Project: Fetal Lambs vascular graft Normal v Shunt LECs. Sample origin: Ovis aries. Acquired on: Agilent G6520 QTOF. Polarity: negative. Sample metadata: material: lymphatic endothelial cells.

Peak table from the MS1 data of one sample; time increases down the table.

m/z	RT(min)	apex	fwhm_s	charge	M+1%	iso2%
396.835	17.39	1.4e3	23	-	-	-
175.948	17.39	1.2e3	33	-	-	-
292.844	17.41	1.9e3	14	-	-	-
788.719	17.41	1.6e3	34	-	-	-
274.836	17.41	1.5e3	30	-	-	-
692.723	17.43	1.8e3	44	-	-	-
218.927	17.43	1.7e3	6	-	-	-
842.661	17.44	1.9e3	46	-	-	-
372.818	17.46	2.8e3	15	-	-	-
201.024	17.46	1.3e3	64	-	-	-
296.882	17.48	2.9e3	30	-	-	-
356.849	17.48	2.6e3	39	-	-	-
312.868	17.49	2.8e3	12	-	-	-
468.809	17.49	2.3e3	34	-	-	-
554.820	17.49	2.0e3	30	-	-	-
190.893	17.49	1.3e3	92	-	-	-
708.703	17.51	2.5e3	37	1	28	-
724.688	17.51	2.0e3	48	-	-	-
738.678	17.51	1.9e3	42	-	-	-
156.936	17.51	1.9e3	63	-	-	-
394.835	17.51	1.5e3	25	-	-	-
588.752	17.53	3.1e3	50	-	-	-
504.766	17.54	4.4e3	51	-	-	-
858.639	17.54	1.6e3	33	-	-	-
452.813	17.56	4.0e3	47	-	-	-
686.729	17.56	2.4e3	29	-	-	-
370.829	17.56	2.3e3	60	-	-	-
670.740	17.56	1.9e3	42	-	-	-
196.928	17.56	1.9e3	7	-	-	-
218.925	17.56	1.5e3	9	-	-	-
416.808	17.56	1.3e3	18	-	-	-
820.676	17.58	3.4e3	40	-	-	-
372.823	17.58	2.9e3	32	-	-	-
242.964	17.58	2.0e3	12	-	-	-
276.879	17.58	1.5e3	4	-	-	-
316.879	17.58	1.5e3	11	-	-	-
244.965	17.58	1.4e3	11	-	-	-
722.700	17.59	4.3e3	52	-	-	-
828.653	17.59	1.9e3	23	-	-	-
844.635	17.59	1.6e3	37	-	-	-
